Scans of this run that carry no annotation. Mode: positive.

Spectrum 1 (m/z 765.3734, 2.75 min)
110.0715 ... 170, 157.0962 ... 61, 166.0661 ... 33, 175.1219 ... 84, 181.1097 ... 77,
209.1065 ... 91, 287.1395 ... 46, 337.2001 ... 175, 338.1968 ... 61, 342.1297 ... 35,
343.1457 ... 33, 365.1936 ... 253, 366.1943 ... 41, 408.2350 ... 82, 436.2327 ... 114,
437.2384 ... 37, 493.2574 ... 58, 617.3145 ... 37, 622.3028 ... 35, 651.8068 ... 119,
652.3125 ... 114, 652.8144 ... 79, 653.3204 ... 32, 687.8290 ... 62, 715.8319 ... 80,
716.3442 ... 68, 745.3879 ... 75, 765.3759 ... 999

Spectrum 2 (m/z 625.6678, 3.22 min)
289.9448 ... 22, 351.9618 ... 23, 393.9730 ... 52, 413.9769 ... 36, 415.9745 ... 29,
455.9894 ... 34, 475.9961 ... 56, 477.9915 ... 72, 478.9939 ... 22, 540.0068 ... 161,
541.0095 ... 65, 558.0176 ... 66, 559.0220 ... 34, 622.0314 ... 999, 623.0344 ... 742,
624.0344 ... 153

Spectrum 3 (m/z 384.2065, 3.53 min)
133.0844 ... 88, 233.0687 ... 114, 277.0976 ... 147, 384.2058 ... 999

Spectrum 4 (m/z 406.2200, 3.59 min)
89.0606 ... 37, 189.0446 ... 33, 207.0568 ... 56, 251.0814 ... 35, 277.0966 ... 40,
381.2010 ... 49, 381.6927 ... 44, 403.2068 ... 107, 403.7147 ... 150, 404.2082 ... 33,
406.2185 ... 999

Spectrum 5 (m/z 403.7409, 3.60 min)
89.0606 ... 476, 133.0861 ... 668, 207.0582 ... 508, 218.0978 ... 999, 233.0697 ... 425,
240.1102 ... 688, 251.0815 ... 880, 277.1000 ... 601

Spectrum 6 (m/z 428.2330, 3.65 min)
177.1134 ... 49, 189.0439 ... 70, 196.0874 ... 42, 218.1042 ... 34, 233.0717 ... 49,
251.0772 ... 35, 277.0920 ... 46, 321.1212 ... 31, 403.2143 ... 55, 425.2254 ... 267,
425.7245 ... 217, 426.2281 ... 68, 428.2320 ... 999

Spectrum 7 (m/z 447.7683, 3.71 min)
89.0602 ... 810, 133.0879 ... 716, 144.0818 ... 509, 152.0637 ... 496, 177.1106 ... 591,
218.1033 ... 999, 277.0909 ... 572

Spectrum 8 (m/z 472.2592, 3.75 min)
89.0619 ... 12, 129.1019 ... 14, 133.0863 ... 21, 144.0773 ... 15, 177.1100 ... 22,
207.0515 ... 16, 216.1349 ... 13, 218.1026 ... 15, 233.0703 ... 18, 240.1164 ... 19,
261.1601 ... 12, 277.0946 ... 18, 447.2303 ... 21, 469.2516 ... 155, 469.7549 ... 82,
470.2585 ... 33, 472.2589 ... 999

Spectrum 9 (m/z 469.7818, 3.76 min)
89.0592 ... 880, 133.0869 ... 999, 161.0649 ... 762

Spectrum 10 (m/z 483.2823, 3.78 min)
89.0613 ... 704, 102.0679 ... 104, 124.0830 ... 99, 131.0716 ... 73, 133.0858 ... 999,
134.0890 ... 101, 144.0778 ... 454, 155.0975 ... 78, 166.0872 ... 86, 177.1134 ... 503,
221.1393 ... 142, 243.1245 ... 72, 305.1559 ... 65, 391.1913 ... 71, 435.2099 ... 61,
479.2385 ... 61

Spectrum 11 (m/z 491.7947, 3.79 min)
89.0599 ... 269, 102.0697 ... 142, 133.0876 ... 999, 144.0791 ... 552, 166.0903 ... 288,
177.1127 ... 547, 218.0990 ... 142, 240.1100 ... 175, 251.0827 ... 235, 262.1275 ... 170,
277.0991 ... 181, 293.1478 ... 179, 469.2460 ... 294, 469.7523 ... 227

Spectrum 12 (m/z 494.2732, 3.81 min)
89.0607 ... 128, 124.0790 ... 96, 133.0860 ... 211, 146.0957 ... 59, 155.0996 ... 59,
177.1105 ... 107, 491.2604 ... 114, 491.7628 ... 114, 492.2702 ... 70, 494.2724 ... 999

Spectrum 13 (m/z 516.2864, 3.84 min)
89.0600 ... 18, 133.0853 ... 17, 144.0778 ... 18, 166.0910 ... 7, 177.1153 ... 11,
277.1010 ... 7, 513.2751 ... 85, 513.7791 ... 51, 514.2762 ... 18, 514.7850 ... 5,
516.2864 ... 999

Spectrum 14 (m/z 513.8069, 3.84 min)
89.0609 ... 819, 129.1022 ... 356, 133.0855 ... 999, 166.0909 ... 324, 177.1145 ... 775,
262.1308 ... 366

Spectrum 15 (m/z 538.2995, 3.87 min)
89.0609 ... 15, 133.0862 ... 25, 144.0787 ... 13, 166.0914 ... 11, 177.1137 ... 20,
188.1031 ... 6, 240.1131 ... 7, 513.2766 ... 6, 535.2896 ... 74, 535.7923 ... 46,
536.2902 ... 21, 536.7952 ... 6, 538.2987 ... 999

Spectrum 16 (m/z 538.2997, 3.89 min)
58.0430 ... 18, 87.0460 ... 25, 89.0610 ... 75, 102.0706 ... 27, 111.0742 ... 18,
124.0809 ... 32, 133.0866 ... 92, 134.0911 ... 14, 144.0805 ... 17, 146.0945 ... 33,
177.1126 ... 65, 221.1399 ... 16, 535.2908 ... 120, 535.7891 ... 56, 536.2966 ... 38,
538.3000 ... 999

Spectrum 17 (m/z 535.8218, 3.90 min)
73.0313 ... 65, 80.0553 ... 146, 89.0612 ... 394, 102.0690 ... 270, 124.0809 ... 111,
133.0866 ... 999, 146.0961 ... 111, 177.1125 ... 226

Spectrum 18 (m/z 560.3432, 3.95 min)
73.0295 ... 181, 80.0568 ... 220, 87.0459 ... 173, 89.0612 ... 750, 102.0680 ... 410,
111.0748 ... 102, 124.0805 ... 415, 131.0718 ... 46, 133.0863 ... 999, 134.0894 ... 81,
146.0954 ... 82, 155.1004 ... 135, 177.1124 ... 316

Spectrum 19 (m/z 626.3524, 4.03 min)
89.0607 ... 24, 124.0811 ... 12, 133.0860 ... 59, 144.0767 ... 23, 166.0898 ... 21,
177.1117 ... 27, 456.9871 ... 12, 476.9967 ... 15, 477.9919 ... 14, 478.9938 ... 17,
540.0101 ... 15, 541.0117 ... 60, 559.0200 ... 21, 622.0303 ... 24, 623.0350 ... 604,
623.3412 ... 58, 623.8451 ... 45, 624.0367 ... 170, 626.3522 ... 999

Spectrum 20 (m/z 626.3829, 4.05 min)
87.0451 ... 26, 89.0606 ... 142, 102.0679 ... 70, 124.0811 ... 68, 133.0861 ... 255,
146.0950 ... 29, 155.1006 ... 24, 177.1123 ... 102, 290.9350 ... 22, 351.9594 ... 24,
394.9767 ... 23, 475.9977 ... 24, 476.9993 ... 24, 477.9854 ... 22, 478.9944 ... 39,
540.0120 ... 36, 541.0112 ... 100, 559.0195 ... 42, 622.0339 ... 52, 623.0348 ... 999,
624.0362 ... 320

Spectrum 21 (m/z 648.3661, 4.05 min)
89.0597 ... 12, 129.1018 ... 8, 133.0860 ... 44, 144.0777 ... 34, 166.0910 ... 23,
177.1145 ... 18, 188.1049 ... 15, 221.1396 ... 6, 645.3567 ... 50, 645.8608 ... 33,
646.3576 ... 23, 648.3651 ... 999

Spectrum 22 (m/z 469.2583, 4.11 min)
87.0437 ... 35, 89.0599 ... 41, 133.0878 ... 172, 144.0778 ... 87, 145.0146 ... 36,
147.0358 ... 61, 161.0658 ... 58, 177.1121 ... 100, 188.1010 ... 41, 189.0430 ... 40,
196.0868 ... 76, 207.0552 ... 92, 218.0970 ... 54, 221.1375 ... 41, 233.0713 ... 117,
251.0822 ... 185, 262.1298 ... 93, 277.0983 ... 110, 321.1219 ... 46, 452.9142 ... 73,
467.2515 ... 999, 469.2558 ... 624

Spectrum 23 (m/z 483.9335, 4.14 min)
89.0589 ... 92, 133.0868 ... 129, 144.0782 ... 80, 161.0649 ... 41, 166.0939 ... 60,
177.1103 ... 43, 188.1045 ... 60, 196.0881 ... 53, 207.0545 ... 98, 233.0731 ... 66,
251.0788 ... 115, 277.0966 ... 115, 321.1253 ... 44, 467.2537 ... 79, 481.9269 ... 999,
482.2617 ... 867, 483.9337 ... 911

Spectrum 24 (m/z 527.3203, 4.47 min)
73.0298 ... 156, 80.0559 ... 121, 87.0453 ... 128, 89.0609 ... 630, 102.0686 ... 271,
124.0810 ... 377, 131.0690 ... 67, 133.0864 ... 999, 134.0884 ... 54, 137.0639 ... 98,
138.0333 ... 48, 144.0763 ... 178, 146.0946 ... 163, 147.0391 ... 70, 152.0610 ... 83,
166.0915 ... 119, 168.1072 ... 73, 174.0739 ... 65, 177.1127 ... 403, 188.1040 ... 102,
196.0876 ... 90, 218.0997 ... 50, 221.1391 ... 122, 251.0790 ... 65, 393.2119 ... 74,
437.2384 ... 93, 481.2654 ... 112, 525.2922 ... 83

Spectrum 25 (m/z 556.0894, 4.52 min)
58.0440 ... 92, 73.0300 ... 201, 80.0558 ... 248, 87.0454 ... 127, 89.0610 ... 739,
102.0687 ... 439, 107.0712 ... 30, 111.0743 ... 45, 115.0763 ... 47, 117.0927 ... 38,
124.0816 ... 437, 131.0704 ... 66, 133.0867 ... 999, 134.0895 ... 45, 137.0639 ... 39,
144.0778 ... 108, 146.0949 ... 168, 152.0606 ... 41, 155.1005 ... 88, 159.1035 ... 29,
166.0912 ... 77, 168.1092 ... 49, 174.0734 ... 52, 175.0944 ... 37, 177.1128 ... 337,
221.1387 ... 70, 437.2359 ... 30, 525.2922 ... 34

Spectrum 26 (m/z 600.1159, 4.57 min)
58.0446 ... 88, 73.0298 ... 175, 80.0558 ... 186, 87.0454 ... 122, 89.0609 ... 710,
90.0635 ... 48, 102.0686 ... 398, 111.0739 ... 50, 115.0755 ... 36, 117.0923 ... 37,
124.0813 ... 394, 131.0703 ... 30, 133.0863 ... 999, 134.0900 ... 54, 137.0634 ... 40,
144.0779 ... 117, 146.0945 ... 189, 155.1003 ... 137, 159.1014 ... 35, 166.0904 ... 97,
168.1081 ... 59, 175.0933 ... 42, 177.1133 ... 396, 178.1164 ... 33, 188.1040 ... 50,
221.1396 ... 77, 393.2115 ... 28, 598.5817 ... 35

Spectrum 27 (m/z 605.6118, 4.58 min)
73.0299 ... 125, 80.0560 ... 173, 87.0454 ... 119, 89.0607 ... 600, 102.0688 ... 333,
124.0812 ... 419, 133.0863 ... 999, 134.0891 ... 69, 137.0635 ... 64, 144.0777 ... 348,
146.0945 ... 263, 155.1002 ... 81, 166.0908 ... 206, 168.1085 ... 73, 175.0937 ... 56,
177.1128 ... 468, 178.1182 ... 38, 188.1045 ... 100, 196.0860 ... 40, 210.1169 ... 63,
221.1390 ... 155, 232.1297 ... 50, 375.2006 ... 39, 393.2115 ... 76, 437.2363 ... 68,
481.2628 ... 66, 525.2894 ... 61, 569.3171 ... 70

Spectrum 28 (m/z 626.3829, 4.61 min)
58.0445 ... 28, 73.0299 ... 48, 80.0559 ... 72, 87.0449 ... 47, 89.0607 ... 281,
102.0684 ... 195, 111.0738 ... 37, 124.0816 ... 192, 131.0698 ... 35, 133.0859 ... 473,
134.0908 ... 41, 144.0778 ... 125, 146.0947 ... 78, 155.0999 ... 32, 166.0901 ... 67,
177.1130 ... 214, 188.1037 ... 39, 221.1384 ... 49, 232.1309 ... 31, 393.9760 ... 30,
478.9929 ... 29, 525.2924 ... 30, 541.0133 ... 108, 559.0200 ... 31, 569.3189 ... 32,
622.0270 ... 32, 623.0352 ... 999, 624.0351 ... 286

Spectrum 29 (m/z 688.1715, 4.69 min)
73.0304 ... 126, 73.0658 ... 34, 80.0558 ... 141, 87.0442 ... 147, 89.0609 ... 542,
90.0638 ... 42, 102.0684 ... 389, 111.0740 ... 36, 113.0593 ... 33, 115.0761 ... 40,
117.0908 ... 49, 124.0815 ... 424, 131.0688 ... 64, 133.0861 ... 999, 134.0881 ... 57,
144.0788 ... 109, 146.0944 ... 261, 155.0990 ... 111, 159.1007 ... 46, 166.0918 ... 64,
168.1096 ... 46, 175.0992 ... 43, 177.1130 ... 341, 178.1176 ... 64, 188.1033 ... 33,
199.1291 ... 30, 221.1405 ... 87, 283.1713 ... 36

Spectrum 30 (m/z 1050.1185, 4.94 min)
87.0470 ... 57, 89.0603 ... 452, 102.0682 ... 237, 113.0613 ... 51, 115.0743 ... 63,
117.0925 ... 57, 120.0812 ... 45, 124.0810 ... 266, 131.0706 ... 113, 133.0863 ... 999,
134.0904 ... 66, 144.0766 ... 209, 146.0941 ... 125, 155.0989 ... 119, 157.0861 ... 67,
159.1021 ... 56, 166.0913 ... 125, 175.0952 ... 93, 177.1125 ... 463, 188.1049 ... 117,
199.1278 ... 93, 201.1194 ... 73, 210.1208 ... 91, 221.1412 ... 169, 232.1340 ... 60,
235.7964 ... 70, 309.1975 ... 50, 868.5009 ... 45

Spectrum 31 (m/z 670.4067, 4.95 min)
73.0305 ... 161, 80.0559 ... 181, 87.0436 ... 130, 89.0606 ... 626, 102.0688 ... 430,
117.0905 ... 117, 124.0818 ... 480, 133.0863 ... 999, 144.0783 ... 390, 146.0948 ... 181,
166.0909 ... 271, 168.1102 ... 99, 175.0885 ... 102, 177.1130 ... 544, 188.1041 ... 215,
190.1191 ... 106, 196.0850 ... 129, 207.0548 ... 137, 210.1162 ... 93, 221.1359 ... 115,
232.1314 ... 183, 251.0801 ... 220, 254.1435 ... 108, 277.0973 ... 154, 284.1422 ... 102,
525.2962 ... 95, 569.3178 ... 101, 657.3698 ... 117

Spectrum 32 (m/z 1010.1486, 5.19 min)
86.0983 ... 574, 120.0805 ... 943, 129.1029 ... 497, 136.0759 ... 999, 157.1331 ... 256,
171.1129 ... 214, 173.0763 ... 215, 183.1494 ... 509, 185.1286 ... 248, 204.1345 ... 423,
211.1447 ... 243, 217.0672 ... 254, 242.1506 ... 251, 244.0928 ... 427, 284.1959 ... 285,
314.1191 ... 412, 315.1315 ... 502, 326.1726 ... 857, 428.2159 ... 267, 454.2358 ... 355,
478.1961 ... 237, 525.2695 ... 348, 591.2828 ... 263, 631.3415 ... 366, 794.4058 ... 977,
795.4124 ... 330, 907.4908 ... 708, 908.4973 ... 397

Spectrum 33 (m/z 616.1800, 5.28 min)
475.9957 ... 7, 498.1563 ... 17, 540.0093 ... 15, 543.1479 ... 11, 555.1730 ... 28,
557.1658 ... 364, 558.0245 ... 8, 558.1707 ... 129, 559.1743 ... 22, 614.1848 ... 73,
616.1799 ... 999

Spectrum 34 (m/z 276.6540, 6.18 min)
98.9829 ... 152, 104.1076 ... 305, 112.9939 ... 291, 125.0003 ... 216, 131.0029 ... 303,
136.9337 ... 382, 139.0298 ... 193, 154.9409 ... 231, 162.9468 ... 314, 172.9521 ... 318,
180.9588 ... 260, 184.0748 ... 999, 198.9702 ... 295, 210.9682 ... 142, 214.9446 ... 187,
216.9795 ... 360, 228.9812 ... 172, 256.0044 ... 141

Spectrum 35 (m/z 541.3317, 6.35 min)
104.1078 ... 388, 146.9824 ... 145, 184.0734 ... 52, 339.2907 ... 160, 475.2143 ... 51,
485.2645 ... 999, 486.2719 ... 178, 504.3431 ... 72, 541.3301 ... 63

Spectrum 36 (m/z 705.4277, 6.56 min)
89.0606 ... 54, 124.0819 ... 30, 133.0859 ... 107, 144.0814 ... 47, 166.0941 ... 60,
177.1162 ... 54, 210.1226 ... 30, 221.1388 ... 30, 247.2024 ... 29, 255.2321 ... 29,
291.2376 ... 45, 311.2023 ... 28, 407.2054 ... 31, 463.2188 ... 30, 644.0131 ... 58,
702.4183 ... 78, 702.9196 ... 100, 705.4249 ... 999

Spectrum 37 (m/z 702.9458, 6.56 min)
89.0600 ... 484, 133.0865 ... 999, 144.0736 ... 380, 166.0905 ... 542, 177.1103 ... 623,
188.1058 ... 380, 247.2105 ... 662, 255.2319 ... 329, 291.2312 ... 589, 463.2104 ... 298,
467.2066 ... 368, 644.0158 ... 310

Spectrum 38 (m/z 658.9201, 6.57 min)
133.0857 ... 999, 144.0798 ... 779, 166.0900 ... 361, 177.1124 ... 927, 210.1168 ... 518,
247.2070 ... 618

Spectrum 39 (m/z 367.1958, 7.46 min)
105.0019 ... 46, 123.0127 ... 49, 187.0300 ... 47, 215.0603 ... 47, 227.0606 ... 46,
267.0946 ... 63, 367.1968 ... 999

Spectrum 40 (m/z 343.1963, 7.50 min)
141.0159 ... 31, 146.9947 ... 24, 185.0431 ... 25, 193.0538 ... 22, 201.0440 ... 26,
223.0663 ... 30, 229.0787 ... 20, 241.0726 ... 25, 251.0945 ... 23, 263.0998 ... 38,
337.2078 ... 42, 343.1956 ... 999

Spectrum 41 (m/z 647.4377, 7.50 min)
327.2169 ... 23, 343.1964 ... 999, 344.2008 ... 241, 345.2002 ... 37, 349.2140 ... 55,
361.2069 ... 444, 362.2115 ... 105

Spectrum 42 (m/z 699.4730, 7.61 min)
369.2124 ... 999, 370.2157 ... 335, 371.2185 ... 51, 387.2204 ... 122

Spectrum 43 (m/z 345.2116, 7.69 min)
110.9763 ... 54, 146.9951 ... 55, 345.2139 ... 999

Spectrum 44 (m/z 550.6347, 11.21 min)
90.9776 ... 21, 298.3455 ... 27, 550.6313 ... 999

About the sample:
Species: Homo sapiens
Mass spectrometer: impact
Material: intestinal biopsy
Clinical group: inflammatory bowel disease
Accession: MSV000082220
